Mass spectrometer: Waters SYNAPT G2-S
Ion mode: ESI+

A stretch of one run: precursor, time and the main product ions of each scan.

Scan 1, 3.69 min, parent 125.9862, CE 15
mz_array: [121.7460]
intensity_array: [100]

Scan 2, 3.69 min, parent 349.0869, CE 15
mz_array: [103.0549, 121.0639, 135.1184, 141.0691, 143.1096, 155.8863, 158.0604, 162.9818, 195.0296, 195.1149, 203.0024, 211.9038, 218.1046, 225.1222, 228.8330, 242.1374, 253.0549, 260.0559, 266.0241, 273.0855, 290.0890, 317.1511]
intensity_array: [76, 89, 100, 70, 86, 46, 46, 51, 46, 62, 68, 78, 46, 70, 76, 49, 57, 92, 46, 76, 62, 76]

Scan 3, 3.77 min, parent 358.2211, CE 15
mz_array: [128.0643, 140.0419, 145.0634, 145.0845, 146.0724, 148.0047, 161.0427, 168.1412, 174.0074, 183.1066, 190.8514, 209.0793, 212.0394, 230.9604, 231.0427, 231.0566, 234.1311, 257.0100, 275.0834, 300.0979, 312.1684, 325.1754]
intensity_array: [37, 34, 58, 29, 40, 39, 39, 71, 37, 30, 55, 37, 27, 31, 34, 35, 40, 37, 39, 39, 100, 27]

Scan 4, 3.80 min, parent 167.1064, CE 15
mz_array: [109.0267, 124.0876, 131.0717, 165.0681]
intensity_array: [88, 100, 60, 60]

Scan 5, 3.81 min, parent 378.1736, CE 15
mz_array: [111.0444, 119.0874, 121.1016, 149.0947, 157.0984, 167.1055, 177.1950, 185.0604, 201.1040, 205.0512, 207.1037, 208.1127, 231.0966, 246.1479, 253.1461, 256.1313, 280.8507, 327.1576, 330.8244, 338.3932, 339.0807, 355.1539]
intensity_array: [7, 7, 100, 7, 6, 13, 4, 4, 6, 5, 12, 5, 14, 5, 5, 5, 5, 6, 5, 7, 7, 7]

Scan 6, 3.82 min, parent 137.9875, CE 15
mz_array: [106.4453]
intensity_array: [100]

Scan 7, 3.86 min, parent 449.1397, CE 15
mz_array: [124.0989, 137.0918, 147.0447, 153.0184, 154.9996, 185.9984, 200.0210, 207.0044, 236.7794, 273.0760, 273.1093, 274.0732, 274.1134, 275.1104, 275.1673, 301.3396, 357.0400, 365.9438, 400.3330, 439.9456, 440.7518, 449.1389]
intensity_array: [5, 4, 11, 32, 3, 3, 3, 5, 4, 27, 100, 10, 10, 8, 4, 5, 4, 4, 6, 3, 4, 94]

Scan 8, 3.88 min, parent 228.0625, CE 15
mz_array: [108.8898, 110.0003, 115.0548, 115.9567, 129.0681, 142.0781, 142.0843, 143.0802, 147.0748, 166.9193, 172.0754, 173.0929, 187.0109, 191.7925, 201.0947]
intensity_array: [41, 100, 83, 70, 54, 59, 41, 59, 54, 51, 46, 41, 78, 62, 70]

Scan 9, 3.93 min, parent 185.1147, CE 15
mz_array: [101.9598, 105.0652, 164.0606, 179.0075]
intensity_array: [75, 98, 100, 75]

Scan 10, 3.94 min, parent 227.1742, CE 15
mz_array: [116.0556, 139.0537, 146.0575, 147.0120, 156.1066, 159.0819, 167.0002, 167.9124, 171.0660, 200.0718, 214.0903]
intensity_array: [97, 73, 100, 97, 64, 76, 88, 51, 46, 49, 55]

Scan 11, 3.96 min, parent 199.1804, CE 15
mz_array: [106.9924, 115.0523, 116.9745, 120.0450, 152.0811, 156.0784, 156.0980, 157.0875, 159.0163, 184.0981]
intensity_array: [50, 83, 30, 50, 57, 50, 83, 33, 100, 33]

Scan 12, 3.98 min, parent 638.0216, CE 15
mz_array: [117.0670, 145.0599, 158.0935, 159.1123, 175.1159, 184.0696, 214.0801, 232.0931, 313.1459, 314.1518, 354.9749, 381.0253, 450.2600, 478.1013, 544.3277, 584.3415, 613.3719, 613.8696, 623.0271, 632.0153, 638.0140, 638.0247]
intensity_array: [35, 78, 35, 33, 46, 43, 89, 35, 33, 35, 38, 44, 32, 32, 34, 35, 100, 38, 35, 80, 35, 61]

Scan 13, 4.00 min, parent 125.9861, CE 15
mz_array: [126.0544]
intensity_array: [100]

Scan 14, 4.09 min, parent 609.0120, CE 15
mz_array: [216.0775, 222.0740, 227.0611, 234.0037, 241.0334, 247.0375, 267.0016, 269.8466, 280.9909, 309.0769, 325.0502, 336.0624, 413.0222, 435.1738, 435.2345, 454.0999, 454.1425, 512.0611, 532.8784, 536.2014, 575.0173, 587.6387]
intensity_array: [35, 31, 47, 31, 33, 37, 55, 35, 37, 63, 33, 35, 39, 100, 43, 39, 47, 55, 63, 37, 39, 75]

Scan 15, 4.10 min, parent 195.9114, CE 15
mz_array: [100.0755, 107.0509, 113.9662, 122.9432, 131.0471, 140.0457, 150.1026]
intensity_array: [48, 48, 38, 74, 38, 90, 100]

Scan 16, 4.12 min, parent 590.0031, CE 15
mz_array: [114.0907, 169.8075, 180.8369, 203.9375, 217.1084, 227.1171, 245.2682, 273.9022, 300.2232, 302.8990, 312.3668, 338.1447, 339.1695, 363.4205, 366.3225, 380.1817, 380.3974, 383.8110, 385.0385, 409.3524, 421.4337, 462.0807]
intensity_array: [55, 45, 32, 83, 33, 37, 43, 32, 37, 100, 30, 33, 30, 36, 44, 40, 32, 43, 37, 31, 42, 36]

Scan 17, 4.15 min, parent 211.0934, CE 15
mz_array: [100.9333, 106.0780, 115.0537, 130.9395, 142.9631, 156.0920, 196.0589, 198.8882]
intensity_array: [57, 97, 79, 59, 66, 100, 59, 86]

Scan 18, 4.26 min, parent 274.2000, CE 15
mz_array: [106.9584, 108.9970, 119.0164, 130.0677, 132.9023, 133.9124, 136.0887, 144.8673, 147.0098, 149.9089, 150.1687, 150.9153, 150.9222, 153.0679, 157.9505, 173.9324, 177.8978, 180.9566, 219.1160, 230.9869, 239.2839, 252.2820]
intensity_array: [26, 22, 38, 23, 41, 100, 38, 27, 22, 29, 38, 57, 45, 23, 30, 23, 39, 48, 24, 33, 45, 70]

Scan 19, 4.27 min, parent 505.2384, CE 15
mz_array: [148.0027, 163.0601, 185.0421, 227.9010, 239.9802, 247.1129, 249.1061, 272.7932, 305.8268, 313.2167, 319.8110, 329.0972, 339.8806, 343.1871, 361.9224, 379.3853, 385.7040, 392.0643, 408.1505, 445.1281, 466.8734, 505.2405]
intensity_array: [11, 23, 17, 23, 11, 17, 13, 13, 15, 15, 13, 15, 17, 18, 23, 13, 15, 12, 17, 13, 22, 100]

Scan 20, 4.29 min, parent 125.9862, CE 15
mz_array: [102.0464, 103.0540]
intensity_array: [100, 37]

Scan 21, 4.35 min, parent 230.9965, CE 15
mz_array: [103.0548, 105.0697, 107.0842, 110.9751, 117.0726, 120.9958, 123.0782, 124.0062, 128.0621, 133.1007, 136.9927, 155.0724, 158.9915, 168.9760, 174.1035, 187.0489, 188.0260, 192.0250, 196.9781, 197.0583, 216.0668]
intensity_array: [35, 23, 30, 40, 46, 25, 38, 38, 100, 35, 32, 30, 35, 31, 25, 35, 28, 42, 73, 23, 42]

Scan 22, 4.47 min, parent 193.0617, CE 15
mz_array: [104.0485, 107.0481, 113.9639, 116.0486, 117.0570, 123.0808, 133.0311, 135.0448, 167.0321, 181.0501]
intensity_array: [54, 51, 100, 58, 58, 64, 54, 58, 48, 45]

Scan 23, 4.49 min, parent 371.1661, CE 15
mz_array: [105.0683, 110.9792, 130.9771, 146.0576, 146.9887, 150.9173, 152.1161, 174.0799, 179.0132, 180.9924, 195.1303, 195.1384, 195.1533, 195.9279, 219.0642, 223.0987, 224.0833, 244.0953, 279.3492, 299.0943, 323.0585, 329.0374]
intensity_array: [26, 43, 31, 44, 53, 62, 28, 55, 59, 50, 28, 75, 98, 29, 34, 28, 47, 36, 40, 45, 100, 41]

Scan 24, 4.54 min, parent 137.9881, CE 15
mz_array: [115.0549]
intensity_array: [100]

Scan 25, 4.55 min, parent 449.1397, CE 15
mz_array: [105.0703, 133.0992, 135.9846, 139.0544, 151.0767, 180.9537, 203.0700, 203.0767, 235.1341, 247.1015, 256.0775, 257.1102, 259.1106, 259.1687, 274.1424, 275.1231, 277.1770, 346.1066, 357.9276, 372.1377, 419.7235, 433.2236]
intensity_array: [15, 17, 31, 24, 20, 17, 42, 19, 15, 15, 22, 13, 15, 13, 100, 16, 23, 16, 27, 24, 16, 20]

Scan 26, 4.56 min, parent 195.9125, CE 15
mz_array: [103.0546, 134.0976, 137.0592, 138.0639, 139.0415, 153.1101, 157.0735]
intensity_array: [66, 79, 76, 62, 86, 100, 66]

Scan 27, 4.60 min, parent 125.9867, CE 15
mz_array: [102.8370]
intensity_array: [100]

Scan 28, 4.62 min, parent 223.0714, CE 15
mz_array: [109.1039, 135.1024, 138.9681, 145.1036, 167.0715]
intensity_array: [46, 40, 40, 63, 100]

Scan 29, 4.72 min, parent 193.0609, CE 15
mz_array: [108.9028, 113.9417, 117.0985, 120.9469, 123.0822, 128.1115, 145.8990, 152.1067, 153.8314, 155.1451, 160.1815, 188.0010, 189.8423]
intensity_array: [56, 41, 54, 100, 49, 48, 58, 41, 46, 78, 59, 54, 34]

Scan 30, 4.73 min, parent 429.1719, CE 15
mz_array: [123.0130, 124.9305, 148.0031, 191.0729, 233.1183, 235.0592, 237.0881, 244.7933, 245.0850, 253.1427, 260.0941, 281.1035, 286.7933, 290.8957, 296.9525, 297.1745, 341.9069, 349.2096, 385.1190, 389.8148, 394.1483, 423.0627]
intensity_array: [51, 66, 46, 47, 34, 34, 46, 34, 34, 41, 92, 95, 36, 49, 47, 68, 49, 58, 63, 75, 59, 100]

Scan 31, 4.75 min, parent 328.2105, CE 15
mz_array: [137.0609, 154.0642, 157.8950, 161.0973, 173.8519, 183.1155, 188.0829, 189.0875, 192.8663, 192.8705, 197.0265, 209.8702, 209.9098, 210.8682, 228.8825, 240.1202, 243.2598, 245.9017, 249.8361, 266.1562, 291.6881, 319.7368]
intensity_array: [20, 23, 31, 28, 39, 18, 23, 21, 23, 23, 18, 100, 17, 18, 20, 27, 62, 17, 15, 36, 15, 21]

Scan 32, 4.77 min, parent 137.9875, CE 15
mz_array: [102.0834, 107.8649, 109.0889, 110.8724, 115.0525, 119.0198, 121.0280, 121.9202, 123.8870, 126.0469, 129.0042, 135.9642]
intensity_array: [100, 77, 86, 83, 96, 60, 54, 94, 43, 71, 63, 54]

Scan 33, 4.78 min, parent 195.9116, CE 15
mz_array: [115.9646, 131.0869, 136.0757, 140.0513, 141.0504, 148.0479, 154.0620, 174.0189]
intensity_array: [54, 85, 43, 38, 49, 67, 100, 46]

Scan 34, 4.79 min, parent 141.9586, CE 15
mz_array: [115.0530]
intensity_array: [100]

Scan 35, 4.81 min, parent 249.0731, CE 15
mz_array: [109.9900, 119.0435, 121.0815, 124.9578, 127.1091, 128.0609, 133.1042, 135.0131, 140.0897, 145.0659, 149.9042, 150.9132, 151.9019, 161.0579, 167.9166, 171.0805, 185.9270, 187.0742, 193.1061, 227.9716, 235.0940, 249.0717]
intensity_array: [29, 35, 38, 28, 26, 41, 23, 45, 35, 23, 24, 100, 28, 55, 85, 38, 54, 25, 42, 42, 25, 26]

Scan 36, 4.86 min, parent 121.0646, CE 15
mz_array: [121.0863]
intensity_array: [100]

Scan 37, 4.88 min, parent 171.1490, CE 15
mz_array: [129.0722]
intensity_array: [100]

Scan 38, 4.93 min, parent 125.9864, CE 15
mz_array: [119.3362]
intensity_array: [100]

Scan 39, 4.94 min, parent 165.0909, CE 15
mz_array: [120.0807, 134.0610, 137.0980, 139.0553, 165.0934]
intensity_array: [96, 100, 87, 83, 96]

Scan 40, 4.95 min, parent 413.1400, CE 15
mz_array: [105.0720, 108.9788, 123.0791, 133.0524, 143.0150, 170.9836, 195.0988, 196.0182, 203.9645, 221.0875, 241.0864, 249.0966, 257.0660, 270.1318, 273.0587, 309.1761, 333.7643, 334.1242, 335.2318, 336.3450, 352.2363, 395.8094]
intensity_array: [35, 48, 37, 78, 31, 63, 44, 41, 70, 56, 41, 37, 35, 72, 72, 100, 35, 50, 57, 70, 63, 41]

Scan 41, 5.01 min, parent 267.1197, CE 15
mz_array: [105.0680, 123.0458, 133.0590, 134.0312, 137.0263, 157.9796, 163.0097, 170.9135, 184.0566, 185.0400, 200.9499, 203.1050, 204.8342, 205.8928, 211.0981, 247.0669, 251.1779, 267.1190]
intensity_array: [52, 42, 73, 67, 85, 76, 85, 97, 58, 60, 61, 100, 45, 45, 88, 58, 45, 100]

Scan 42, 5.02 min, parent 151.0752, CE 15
mz_array: [113.0799]
intensity_array: [100]

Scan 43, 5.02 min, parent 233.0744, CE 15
mz_array: [117.0680, 122.9693, 132.9051, 133.1022, 133.9114, 176.0696, 191.1061, 216.0663]
intensity_array: [49, 57, 46, 100, 27, 40, 39, 61]

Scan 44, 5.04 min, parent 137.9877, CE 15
mz_array: [102.0901, 103.8715, 117.0823, 121.1435]
intensity_array: [62, 79, 96, 100]

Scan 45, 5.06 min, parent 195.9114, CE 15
mz_array: [105.0702, 112.0587, 115.9616, 128.0150, 142.9146, 156.0665]
intensity_array: [74, 46, 60, 91, 74, 100]

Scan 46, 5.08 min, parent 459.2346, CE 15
mz_array: [124.9902, 185.1289, 186.8598, 189.0239, 222.0788, 237.1223, 239.9713, 242.0226, 248.9545, 256.9101, 265.0866, 265.0964, 265.1799, 266.1023, 303.0337, 311.8266, 325.3891, 343.9624, 377.8552, 426.0399, 442.0651, 445.2240]
intensity_array: [22, 32, 33, 30, 63, 29, 42, 25, 24, 25, 63, 100, 25, 59, 50, 33, 25, 30, 26, 25, 26, 41]

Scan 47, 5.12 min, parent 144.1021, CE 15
mz_array: [102.0143, 111.3991, 115.0548, 144.0991]
intensity_array: [58, 47, 100, 87]

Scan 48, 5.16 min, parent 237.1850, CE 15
mz_array: [120.9551, 126.0248, 132.9033, 133.9131, 134.8952, 134.9026, 136.9127, 144.9922, 149.9069, 167.9173, 181.0893, 195.0629, 210.8725]
intensity_array: [100, 80, 37, 59, 49, 70, 46, 41, 51, 61, 80, 66, 34]

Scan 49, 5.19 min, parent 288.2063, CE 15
mz_array: [102.9100, 105.0711, 130.0810, 135.1162, 140.9134, 144.1018, 147.9174, 157.0672, 163.9540, 182.8316, 186.8160, 194.0051, 201.9039, 215.0587, 218.1189, 228.1289, 229.1270, 242.3026, 251.9125, 273.0166, 279.8301, 288.2088]
intensity_array: [21, 45, 17, 33, 22, 40, 20, 24, 18, 28, 21, 19, 21, 17, 31, 93, 23, 26, 25, 37, 30, 100]

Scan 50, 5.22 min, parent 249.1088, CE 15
mz_array: [109.0678, 110.9538, 121.8734, 132.9029, 135.0942, 136.9553, 141.9113, 143.9395, 146.1023, 149.9043, 150.9131, 151.9233, 165.0720, 167.9154, 193.1186, 199.1505, 203.0330]
intensity_array: [23, 34, 29, 100, 21, 29, 29, 29, 41, 91, 46, 40, 36, 46, 27, 24, 34]

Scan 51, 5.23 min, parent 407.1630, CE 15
mz_array: [109.0539, 155.0724, 172.0896, 175.0356, 175.0404, 182.8112, 195.8329, 195.8436, 200.0476, 213.8021, 217.0361, 219.1160, 221.1473, 233.0218, 233.0296, 233.1094, 234.0353, 252.0784, 297.9148, 328.3495, 337.0705, 349.9529]
intensity_array: [47, 52, 44, 46, 43, 62, 49, 50, 47, 77, 55, 47, 44, 64, 90, 100, 49, 71, 74, 44, 55, 63]

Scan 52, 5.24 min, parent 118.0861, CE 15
mz_array: [118.0841, 118.0887]
intensity_array: [74, 100]

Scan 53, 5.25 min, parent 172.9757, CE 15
mz_array: [129.0580, 142.9138]
intensity_array: [100, 80]

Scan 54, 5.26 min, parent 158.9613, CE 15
mz_array: [106.0753]
intensity_array: [100]

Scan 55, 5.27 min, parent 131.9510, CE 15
mz_array: [126.9569]
intensity_array: [100]

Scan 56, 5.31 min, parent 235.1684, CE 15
mz_array: [105.0697, 107.0865, 133.9113, 143.0505, 143.0780, 145.9823, 149.9060, 151.9113, 151.9206, 156.0933, 168.8897]
intensity_array: [43, 36, 59, 34, 34, 100, 39, 32, 41, 32, 66]

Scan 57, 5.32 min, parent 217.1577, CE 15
mz_array: [104.0598, 116.9333, 118.8771, 119.0868, 126.0301, 127.0557, 130.9770, 142.0793, 163.0510, 176.8965, 190.0915, 196.8722, 202.1330, 203.1360]
intensity_array: [100, 35, 30, 23, 29, 32, 23, 27, 23, 42, 67, 42, 26, 25]

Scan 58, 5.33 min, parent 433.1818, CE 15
mz_array: [133.1056, 138.9129, 157.0628, 171.8576, 179.8708, 206.9406, 215.1389, 229.9878, 245.9037, 280.1660, 288.0196, 319.0165, 321.9461, 375.9699, 381.1827, 406.2144]
intensity_array: [67, 50, 63, 41, 35, 41, 35, 52, 48, 35, 52, 100, 41, 50, 50, 54]

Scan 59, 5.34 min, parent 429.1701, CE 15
mz_array: [147.1159, 157.9886, 247.0407, 251.0373, 255.1532, 277.1781, 293.1364, 296.9712, 303.7967, 304.7993, 328.0000, 383.8077, 410.2526]
intensity_array: [44, 40, 40, 38, 42, 76, 31, 56, 33, 100, 69, 40, 36]

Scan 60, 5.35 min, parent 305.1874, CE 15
mz_array: [105.0702, 138.0894, 148.0541, 157.8998, 157.9894, 159.0827, 160.0734, 160.1146, 162.0985, 166.0845, 180.0969, 180.1022, 185.1318, 197.0981, 198.0689, 205.9586, 219.0708, 226.9772, 227.8882, 246.1689, 248.0002, 278.0433]
intensity_array: [56, 67, 44, 38, 64, 59, 54, 49, 53, 64, 51, 79, 51, 46, 100, 64, 56, 49, 59, 56, 41, 64]
